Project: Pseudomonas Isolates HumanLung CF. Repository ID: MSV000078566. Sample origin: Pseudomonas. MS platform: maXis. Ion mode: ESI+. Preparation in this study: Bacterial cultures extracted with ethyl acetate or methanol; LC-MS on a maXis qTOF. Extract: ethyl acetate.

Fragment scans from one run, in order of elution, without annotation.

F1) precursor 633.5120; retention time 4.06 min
top (>50%):
338.3011
high (20-50%):
276.9339
mid (5-20%):
69.9522; 130.0423; 207.9186; 260.1588; 289.0099; 294.9449; 295.0760; 301.0103; 308.9901; 318.1721; 320.1982; 320.9964; 336.1910; 339.3127; 573.2592; 630.1446

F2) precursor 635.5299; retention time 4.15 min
top (>50%):
338.3032
high (20-50%):
320.1997
mid (5-20%):
123.8351; 176.0294; 191.1757; 240.9633; 260.1608; 276.9345; 277.9315; 294.9421; 302.9409; 321.1962; 337.1159; 339.3023; 492.1157; 536.0825; 551.4180; 579.1285

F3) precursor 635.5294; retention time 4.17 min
top (>50%):
338.3027
high (20-50%):
320.1956
mid (5-20%):
175.0645; 260.1650; 294.9497; 339.3075; 340.3027
low (<5%):
71.8841; 197.8410; 289.0044; 314.0010; 321.1279; 331.9284; 415.1121; 423.8903; 447.1838; 554.1453; 566.1489

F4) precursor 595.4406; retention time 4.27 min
top (>50%):
298.2165
high (20-50%):
299.2217
mid (5-20%):
134.9990; 169.8728; 203.8220; 253.9713; 296.2030; 300.2151; 325.2350; 367.1504; 388.1760; 428.0553; 483.8576; 508.8442; 515.8159; 537.0481; 539.9570; 549.9248

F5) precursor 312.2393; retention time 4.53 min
top (>50%):
159.0674; 172.0770; 175.0627; 198.0927; 296.2964; 297.3000; 310.1751
high (20-50%):
115.0412; 160.0760; 173.0875; 174.0511; 184.0751; 186.0898; 189.0834; 214.0845; 226.1215; 271.2007; 310.2157

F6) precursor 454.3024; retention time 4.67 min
top (>50%):
313.2737
high (20-50%):
314.2800
mid (5-20%):
130.9299; 141.0164; 156.1038; 218.0865; 282.2799; 288.1931; 297.1363; 309.1606; 313.2041; 315.2710; 316.2752; 365.3520; 413.2736; 430.0657; 452.1670; 454.2974

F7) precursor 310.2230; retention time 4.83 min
top (>50%):
159.0689; 172.0775; 175.0669
high (20-50%):
93.9127; 120.0465; 146.0635; 151.0414; 160.9611; 211.9880; 223.0714; 225.1117; 244.1143; 254.9503; 261.0000; 266.8898; 282.9517; 306.3814; 308.1656

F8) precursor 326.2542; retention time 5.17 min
top (>50%):
324.2320
high (20-50%):
159.0656; 172.0760; 286.1826
mid (5-20%):
147.0793; 160.0777; 173.0778; 175.0580; 183.0698; 185.0862; 198.0917; 199.0964; 201.1109; 210.0916; 242.1561; 269.8692; 285.2740; 312.0356

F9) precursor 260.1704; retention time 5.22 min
top (>50%):
175.0625
high (20-50%):
176.0656; 188.0734; 258.1458
mid (5-20%):
143.9946; 146.0745; 147.0705; 174.0529; 174.9919; 176.8786; 186.0543; 189.0945; 202.0869; 206.9053; 210.0916; 216.9203; 232.0605

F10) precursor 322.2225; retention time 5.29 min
top (>50%):
183.0687; 184.0757; 186.0942; 198.0915; 199.0998; 212.1120
high (20-50%):
105.0292; 112.0937; 133.9818; 159.0705; 173.0859; 185.0860; 210.0912; 211.1019; 225.1111; 274.9158; 290.9423; 298.1682

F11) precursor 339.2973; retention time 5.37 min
top (>50%):
158.0669; 159.0661; 160.0757; 184.0723; 209.0829; 214.0870; 299.1655; 300.1675
high (20-50%):
120.9126; 135.0987; 159.0427; 172.0795; 198.0978; 212.1100; 216.0976; 319.1890; 322.2053; 335.8893

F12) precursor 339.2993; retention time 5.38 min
top (>50%):
159.0680; 172.0745; 266.1547; 299.1576; 337.0994
high (20-50%):
160.0799; 166.1105; 186.0561; 198.0945; 200.0843; 225.1169; 233.0916; 269.8878; 282.2784; 300.1679; 301.1646; 324.2317; 326.1909

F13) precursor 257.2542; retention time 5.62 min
top (>50%):
100.9719; 105.1348; 115.9600; 141.9144; 153.1629; 154.9262; 160.1657; 175.0630; 186.0535; 188.0734; 190.0659; 217.0866; 233.9939; 255.1010
high (20-50%):
146.0568; 173.0747; 187.0522; 190.0905

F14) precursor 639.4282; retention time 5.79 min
top (>50%):
129.9941; 135.0237; 168.1104; 218.9543; 243.1293; 310.2632; 326.2536; 340.0201; 462.8647; 473.9751; 476.8862; 523.7974; 540.1207; 575.7604; 610.2067; 636.3995; 637.4490
high (20-50%):
311.1751

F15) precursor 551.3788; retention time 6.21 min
top (>50%):
135.0014; 171.0676; 186.0900; 215.0886; 238.2709; 247.9750; 264.9630; 295.3415; 320.6635; 323.2304; 330.9565; 331.1701; 415.9214; 484.9620; 490.1991; 510.5159; 529.9755; 549.4224

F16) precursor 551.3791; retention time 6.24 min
top (>50%):
156.0977; 215.0917; 375.1908; 433.8272; 438.9647; 440.9346; 443.3063; 465.7884; 473.3565; 526.9754; 527.5145; 527.9918; 528.5021; 531.9797; 536.9984; 548.3917; 549.2913; 549.8090

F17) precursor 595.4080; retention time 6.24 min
top (>50%):
155.0640; 188.0333; 216.1026; 271.1495; 379.3570; 420.8789; 457.2565; 469.2378; 509.2808; 529.3762
high (20-50%):
211.1992; 228.1322; 235.9396; 309.1325; 359.1028; 411.1028; 510.3023; 531.0760

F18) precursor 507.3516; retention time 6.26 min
top (>50%):
304.1912; 422.2296; 452.2367; 476.0429; 505.3278
high (20-50%):
149.1319; 227.2854; 281.1611; 282.7147; 287.1447; 291.2253; 305.2010; 341.2308; 354.8733; 381.1833; 421.2224; 438.9186; 470.7094

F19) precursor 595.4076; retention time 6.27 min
top (>50%):
147.0784; 171.0573; 183.0921; 243.1205; 253.1783; 380.7688; 469.2370; 507.0826; 509.2825; 593.0023
high (20-50%):
142.0641; 156.0727; 200.0976; 244.1206; 366.3786; 468.2735; 475.2054; 520.7769

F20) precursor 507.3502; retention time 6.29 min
top (>50%):
171.0585; 243.1210; 304.1896
high (20-50%):
125.1054; 158.8492; 182.0195; 215.0800; 227.1235; 235.8693; 330.1790; 367.0227; 371.2278; 376.2206; 381.1884; 398.9141; 421.7816; 449.7877; 454.8302

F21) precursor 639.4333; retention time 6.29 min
top (>50%):
147.9994; 156.9814; 186.0902; 191.0933; 259.1174; 265.1666; 279.9016; 306.1734; 342.8551; 354.1654; 397.3379; 458.7426; 508.0377; 533.8032; 553.2950; 569.3225; 596.3409; 630.9736

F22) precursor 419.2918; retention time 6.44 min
top (>50%):
142.0602; 171.0634; 184.9610; 193.8991; 215.0316; 278.8986; 279.8764; 293.1380; 294.1409; 306.3208; 333.1666; 345.2262; 347.9749; 349.9485; 361.1626; 381.0040; 381.2099; 417.1651

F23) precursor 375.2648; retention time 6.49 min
top (>50%):
107.9619; 127.1080; 158.0510; 170.0941; 228.1333; 264.9354; 283.2719; 309.1935; 315.1923; 315.9476; 316.9209; 330.2168; 341.3074; 351.1592; 353.3575; 360.2518; 372.7224; 373.2220

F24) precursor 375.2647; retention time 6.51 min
top (>50%):
131.0823; 152.0039; 155.0734; 158.9277; 209.2039; 210.0883; 227.1996; 250.0235; 294.8475; 309.2175; 314.2116; 315.1899; 330.9547; 332.1902; 337.3781; 350.9168; 362.2863; 373.1027

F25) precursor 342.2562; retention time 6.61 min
top (>50%):
175.0596; 176.0678; 188.0666; 189.0871; 340.2253; 340.2641
high (20-50%):
103.0448; 114.0194; 130.1226; 146.0607; 147.0019; 158.8198; 197.8139; 200.1126; 201.8898; 214.0841; 221.2466; 236.7297

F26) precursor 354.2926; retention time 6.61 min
top (>50%):
172.0745
high (20-50%):
100.1190; 111.1125; 157.0519; 159.0694; 167.0481; 182.0337; 187.8485; 201.0707; 212.0655; 228.1405; 255.8713; 257.9254; 283.1611; 297.2232; 313.3073; 315.0390; 329.1724

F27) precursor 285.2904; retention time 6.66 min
top (>50%):
175.0616; 186.0558
high (20-50%):
111.1169; 146.0594; 159.0784; 187.0597; 188.0701; 204.0018; 217.0319; 230.9188; 253.0468; 269.2735; 283.2217
mid (5-20%):
123.1199; 147.0697; 191.1080; 199.1878; 245.9035

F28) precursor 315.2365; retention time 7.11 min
top (>50%):
175.0644; 313.2083
high (20-50%):
93.9131; 128.0318; 141.1307; 166.9789; 176.0723; 179.9807; 189.0780; 198.0942; 208.9940; 214.1018; 238.8563; 250.2188; 257.0602; 283.2887; 313.1317; 313.3583

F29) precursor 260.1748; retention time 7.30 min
top (>50%):
175.0636
high (20-50%):
84.9442; 104.0533; 108.9878; 117.9322; 132.0478; 147.0710; 154.9422; 176.0676; 176.0860; 179.8820; 186.0614; 194.0765; 197.9402; 223.1362; 225.1529; 235.1255; 258.1581

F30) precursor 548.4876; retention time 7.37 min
top (>50%):
219.1732; 220.1747; 270.2774; 271.2835
high (20-50%):
221.1790; 233.2348; 243.9698; 270.1920; 289.3017; 345.9404; 397.9513; 471.9955; 489.7797; 512.0581; 528.9857; 529.4022; 530.5336; 546.3068

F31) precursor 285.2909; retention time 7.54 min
top (>50%):
175.0633; 186.0536
high (20-50%):
101.0648; 107.0849; 141.9603; 148.0797; 155.0756; 157.0667; 157.1366; 164.8820; 174.0571; 175.0337; 188.0710; 208.2119; 218.8321; 230.1208; 247.2423; 268.1738

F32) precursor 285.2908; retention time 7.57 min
top (>50%):
175.0654; 176.0673; 186.0554
high (20-50%):
125.0970; 129.0919; 148.0386; 157.9733; 163.0248; 172.0770; 175.0391; 187.0530; 188.0612; 200.0647; 202.0908; 227.8296; 266.2679; 283.1275; 283.2012

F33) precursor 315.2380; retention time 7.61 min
top (>50%):
135.0054; 170.9384; 175.0647; 189.0779; 211.0757; 263.9031; 306.1986; 311.1837; 313.2023
high (20-50%):
170.1484; 188.0686; 188.9300; 239.1698; 248.0201; 265.1166; 305.9410; 312.2341; 313.3550

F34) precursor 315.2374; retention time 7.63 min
top (>50%):
313.2093
high (20-50%):
47.9088; 107.9661; 128.0115; 175.0603; 176.0807; 187.9033; 189.0669; 202.0876; 218.1325; 224.0704; 243.0506; 268.1612; 272.2627; 272.2989; 296.2968; 311.1875; 313.3576

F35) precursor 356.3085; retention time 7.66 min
top (>50%):
132.0912; 146.1084; 159.0732; 171.0035; 176.8101; 178.0478; 237.2199; 237.9100; 262.8796; 283.9017; 293.1826; 295.1825; 299.2010; 308.1377; 313.1526; 317.8993; 343.2141; 354.2792

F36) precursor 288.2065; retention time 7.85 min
top (>50%):
286.1808
high (20-50%):
175.0622; 186.0559
mid (5-20%):
65.9806; 135.0022; 136.1653; 161.0620; 174.0562; 176.0635; 184.0799; 184.9177; 198.0857; 202.0841; 218.1178; 219.0857; 220.9391; 273.2199; 286.1289

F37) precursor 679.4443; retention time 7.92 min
top (>50%):
677.4750
high (20-50%):
165.0787; 299.1917; 309.1124; 313.2049; 315.1481; 324.2607; 347.1913; 378.9474; 379.2923; 410.3298; 435.1681; 501.2006; 517.9854; 552.9083; 598.7844; 611.6679; 671.4336

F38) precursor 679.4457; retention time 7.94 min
top (>50%):
135.0042; 535.4603; 624.2012; 677.4890
high (20-50%):
268.1215; 270.9767; 322.2129; 322.9134; 323.1816; 346.1169; 351.2293; 401.2394; 412.2303; 438.9659; 597.0814; 598.3170; 613.3470; 618.6509

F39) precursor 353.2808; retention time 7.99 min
top (>50%):
338.3414
high (20-50%):
52.0089; 97.1018; 111.1292; 132.0955; 160.1413; 212.2073; 218.1721; 231.1420; 235.9525; 280.1488; 293.1855; 312.1494; 312.2267; 335.1081; 336.3148; 351.1846; 351.2505

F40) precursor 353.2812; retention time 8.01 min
top (>50%):
125.1303; 125.9797; 159.0689; 172.0803; 198.9713; 200.0111; 283.9918; 311.1940; 313.2895; 338.3381
high (20-50%):
218.9881; 259.3200; 294.1710; 314.2093; 319.3016; 326.2760; 331.2982; 350.7672

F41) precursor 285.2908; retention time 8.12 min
top (>50%):
175.0632; 186.0574
high (20-50%):
90.1280; 139.0404; 146.0767; 148.0529; 160.0732; 176.0651; 200.0728; 209.1976; 225.1373; 227.0491; 228.0576; 243.2312; 268.2648
mid (5-20%):
158.0656; 172.0820; 267.1449

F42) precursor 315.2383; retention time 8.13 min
top (>50%):
94.0671; 174.0530; 175.0610; 178.9219; 190.8654; 296.3414; 312.9511; 313.2094; 313.3279
high (20-50%):
88.9606; 147.1150; 149.0618; 162.0580; 170.1740; 186.0499; 234.8776; 282.1904; 313.2551

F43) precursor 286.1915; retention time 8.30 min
top (>50%):
174.0562; 175.0627; 186.0533; 201.0818
high (20-50%):
95.9407; 103.0730; 144.0781; 146.1442; 175.8349; 176.0692; 184.0782; 187.0529; 188.0708; 189.8718; 202.0838; 270.3253; 275.2548; 284.0958

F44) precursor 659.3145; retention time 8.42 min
top (>50%):
253.0815; 267.1228; 273.2222; 301.2125; 303.1737; 325.1633; 370.9574; 394.2272; 398.7689; 433.1822; 522.4492; 527.3023; 545.3250; 553.2540; 553.3211; 554.2630; 657.3576
high (20-50%):
130.1613

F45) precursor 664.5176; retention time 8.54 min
top (>50%):
523.4720; 524.4758
high (20-50%):
525.4791
mid (5-20%):
112.1192; 217.1016; 245.2292; 257.2413; 282.2840; 309.2136; 314.2760; 328.8722; 329.1834; 345.8651; 526.4651; 537.7836; 555.4513; 592.2289; 621.3754

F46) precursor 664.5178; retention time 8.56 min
top (>50%):
523.4707
high (20-50%):
524.4727
mid (5-20%):
258.1003; 276.1167; 282.2786; 283.1505; 285.2364; 407.0992; 426.2688; 448.3112; 454.2981; 494.5804; 525.4738; 575.2115; 649.4408; 661.2866; 662.3483; 662.4649

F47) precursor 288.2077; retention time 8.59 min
top (>50%):
175.0614; 186.0544; 286.1817
mid (5-20%):
72.9501; 84.8982; 103.8928; 121.1012; 132.0658; 133.0600; 146.0696; 148.8895; 175.0916; 176.0753; 185.0878; 188.0718; 195.1113; 222.0076; 285.0691

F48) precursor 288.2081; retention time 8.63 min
top (>50%):
286.1789
high (20-50%):
175.0626
mid (5-20%):
69.9897; 106.0906; 129.0851; 140.1076; 155.1451; 174.0506; 176.0647; 186.0541; 188.0653; 189.0793; 214.1393; 253.0305; 257.1491; 270.1815; 273.2176; 286.3087

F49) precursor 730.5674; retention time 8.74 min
top (>50%):
184.0731
high (20-50%):
591.5297; 728.4583
mid (5-20%):
93.9302; 112.9403; 124.9998; 126.0801; 270.2858; 327.2332; 348.9952; 376.0207; 389.0416; 403.1465; 434.1929; 505.1905; 583.8912; 592.5416; 727.4617

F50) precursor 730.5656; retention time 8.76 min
top (>50%):
184.0747
high (20-50%):
591.5328; 728.4622
mid (5-20%):
75.9197; 109.1079; 167.9817; 186.0743; 226.0158; 270.9830; 378.3160; 385.2479; 415.2252; 437.2622; 452.2632; 478.7569; 552.3184; 592.5339; 727.4572

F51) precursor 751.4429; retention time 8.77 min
top (>50%):
709.3779
high (20-50%):
577.5200; 710.3878; 711.3750
mid (5-20%):
120.9653; 146.9799; 181.1539; 198.9751; 377.3143; 547.4565; 575.4883; 576.5066; 578.5172; 579.5336; 655.3219; 712.3842; 713.3787; 749.5443

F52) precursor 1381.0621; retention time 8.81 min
top (>50%):
549.4896; 550.4908
mid (5-20%):
133.0141; 280.2720; 551.4971; 686.4766; 690.5083; 691.5078; 703.4952; 712.4991
low (<5%):
164.0093; 235.0303; 237.2209; 239.2299; 389.1439; 510.3605; 734.4760; 1112.1622

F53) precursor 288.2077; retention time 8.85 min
top (>50%):
175.0629; 286.1775
high (20-50%):
159.0653; 188.0709; 189.0757; 273.2175
mid (5-20%):
81.0325; 144.1042; 147.0643; 161.0464; 162.0576; 172.0767; 173.0543; 174.0626; 186.0525; 202.0901; 268.2596; 286.3127

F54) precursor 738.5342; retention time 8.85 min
top (>50%):
184.0700; 575.5007; 734.4716; 735.4886; 736.4833
high (20-50%):
95.0869; 120.9667; 164.0070; 185.9929; 313.2785; 339.2913; 441.2447; 511.2369; 554.3591; 597.4832; 598.4922; 602.3336; 736.0014

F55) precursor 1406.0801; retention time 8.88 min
top (>50%):
549.4865; 575.5027
high (20-50%):
550.4901; 576.5025; 712.4848
mid (5-20%):
164.0050; 237.2253; 280.2609; 452.2785; 551.4878; 577.5070; 690.5144; 691.5217; 713.4907; 714.4943; 716.5201; 717.5341; 1402.9976

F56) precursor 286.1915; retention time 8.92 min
top (>50%):
175.0600; 178.1670; 186.0560; 248.2475; 284.2933
high (20-50%):
116.0789; 125.0957; 125.1347; 130.0953; 136.1279; 149.1300; 153.1268; 163.1492; 174.0540; 190.0912; 254.8218; 266.2585; 268.2617

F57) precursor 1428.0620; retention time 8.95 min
top (>50%):
575.5005
high (20-50%):
576.5105; 577.5075; 712.4894; 716.5239; 734.4681; 738.5113
mid (5-20%):
164.0050; 215.1595; 597.4861; 693.5090; 713.4897; 717.5366; 735.4832; 739.5190; 740.5154; 1401.9856; 1424.9867

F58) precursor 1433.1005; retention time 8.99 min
top (>50%):
575.5029
high (20-50%):
576.5072
mid (5-20%):
473.2010; 474.5567; 549.4874; 577.5206; 690.5117; 712.4851; 713.4971; 716.5220; 717.5309; 718.5422; 734.4675; 738.4987; 739.4986; 760.4830; 1428.0046; 1429.0043

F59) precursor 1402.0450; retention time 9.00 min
top (>50%):
549.4867; 575.5010
high (20-50%):
550.4900; 576.5043
mid (5-20%):
549.5717; 551.4951; 577.5018; 669.4508; 690.5164; 712.4904; 716.5206; 717.5353
low (<5%):
280.2585; 406.3293; 489.4349; 571.5341; 573.5003; 746.1422

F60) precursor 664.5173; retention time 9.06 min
top (>50%):
523.4693
high (20-50%):
524.4720
mid (5-20%):
120.9829; 156.0359; 177.1221; 211.2028; 216.0446; 239.2033; 259.1437; 314.2797; 365.1353; 377.7359; 378.2593; 522.4918; 525.4741; 561.3475; 575.5269; 662.4492

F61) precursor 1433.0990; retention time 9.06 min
top (>50%):
575.5021
high (20-50%):
576.5064; 716.5222
mid (5-20%):
164.0126; 361.3469; 377.2101; 481.3099; 549.4818; 577.5086; 712.4980; 713.4938; 738.4970; 739.5104; 740.5054
low (<5%):
382.1768; 717.5187; 742.5046; 1429.0126

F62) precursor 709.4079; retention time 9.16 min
top (>50%):
120.9648; 164.0078; 415.2197
high (20-50%):
105.0482; 152.1512; 163.8594; 167.9213; 182.0205; 265.2530; 288.1959; 354.2721; 371.2144; 381.2969; 494.2458; 549.4908; 567.4943; 670.4507; 707.5009

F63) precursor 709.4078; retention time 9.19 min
top (>50%):
120.9630; 164.0112; 549.4862
high (20-50%):
109.1000; 121.1059; 133.0903; 314.9124; 349.2717; 354.2781; 381.2917; 413.2026; 548.9122; 550.4880; 563.4587; 571.4577; 670.4578; 707.3868; 707.5383

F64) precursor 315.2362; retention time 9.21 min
top (>50%):
132.0433; 135.1156; 143.9973; 159.0659; 179.0876; 200.0823; 236.7515; 248.1239; 256.0055; 258.1877; 269.7114; 288.2265; 292.1855; 294.1823; 313.1658; 313.2109; 313.2857; 313.3258

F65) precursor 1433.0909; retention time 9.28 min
top (>50%):
575.5038
high (20-50%):
576.5075
mid (5-20%):
311.2720; 577.5048; 712.4836; 713.4956; 716.5206; 717.5217; 718.5161; 739.5046
low (<5%):
149.1328; 184.0800; 444.8817; 522.6799; 549.4972; 669.4365; 738.5114; 762.2748

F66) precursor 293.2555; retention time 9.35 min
top (>50%):
160.1325
mid (5-20%):
57.8935; 93.8975; 98.0610; 101.9449; 140.1031; 142.1204; 144.9296; 149.0238; 161.1444; 172.8635; 174.9890; 175.0601; 233.0245; 271.9997; 273.2184; 274.2121; 291.2264

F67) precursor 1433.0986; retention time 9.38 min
top (>50%):
575.4997
high (20-50%):
576.5047
mid (5-20%):
452.2656; 550.4878; 576.6541; 577.5011; 579.4985; 690.5067; 712.4902; 713.4889; 716.5226; 717.5124; 738.4986; 739.5011; 1355.3757; 1428.0006; 1428.9042
low (<5%):
695.4698

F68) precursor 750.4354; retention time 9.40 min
top (>50%):
709.3816; 710.3840; 711.3777
high (20-50%):
575.4995; 712.3841
mid (5-20%):
385.2318; 386.2312; 693.3541; 694.3535
low (<5%):
97.1000; 120.9700; 234.9697; 385.0497; 449.1520; 551.5123; 576.5042; 696.3508; 713.3849

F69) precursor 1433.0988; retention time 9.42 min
top (>50%):
575.5023
high (20-50%):
576.5107
mid (5-20%):
441.3336; 469.1891; 474.1586; 549.4849; 559.9541; 577.5170; 712.5000; 716.5310; 717.5211; 720.5393; 738.5055; 760.3632; 826.3803; 1205.8070; 1215.8118; 1428.0043

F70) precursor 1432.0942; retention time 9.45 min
top (>50%):
575.4995; 576.5078
high (20-50%):
577.5076
mid (5-20%):
153.1342; 164.0033; 237.2196; 509.3228; 550.4689; 574.4633; 695.4650; 712.4893; 715.4984; 716.5245; 717.5138; 718.5079; 735.4885; 738.4922; 760.4796

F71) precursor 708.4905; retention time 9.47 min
top (>50%):
120.9640; 164.0075; 549.4887; 571.4681; 705.9947; 706.4743
high (20-50%):
108.0859; 173.0756; 205.1171; 305.1550; 306.9197; 352.9023; 385.2292; 413.1964; 455.2735; 535.4775; 705.5042; 706.5046

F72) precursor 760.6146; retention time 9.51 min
top (>50%):
184.0732
mid (5-20%):
167.9813; 185.0747; 185.9882; 327.2221; 441.2346; 757.5434; 758.5552
low (<5%):
146.9841; 576.3582; 615.5103; 718.5047; 725.6908; 738.5201; 756.5499; 757.0192; 757.4724; 758.0119

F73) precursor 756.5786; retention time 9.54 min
top (>50%):
184.0732; 712.3857
high (20-50%):
711.3796; 713.3843
mid (5-20%):
146.9791; 148.8388; 239.2391; 397.2366; 440.6818; 478.2252; 551.5097; 573.4832; 576.4927; 640.6042; 696.3425; 697.4824; 717.4337; 754.5455

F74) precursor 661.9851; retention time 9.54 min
top (>50%):
523.4727; 524.4778
high (20-50%):
103.0388; 133.0929; 212.2047; 217.1051; 239.2376; 254.2508; 273.2649; 305.2733; 377.2728; 514.3788; 529.2321; 621.4762; 631.4214; 653.4280; 653.9736; 659.4804
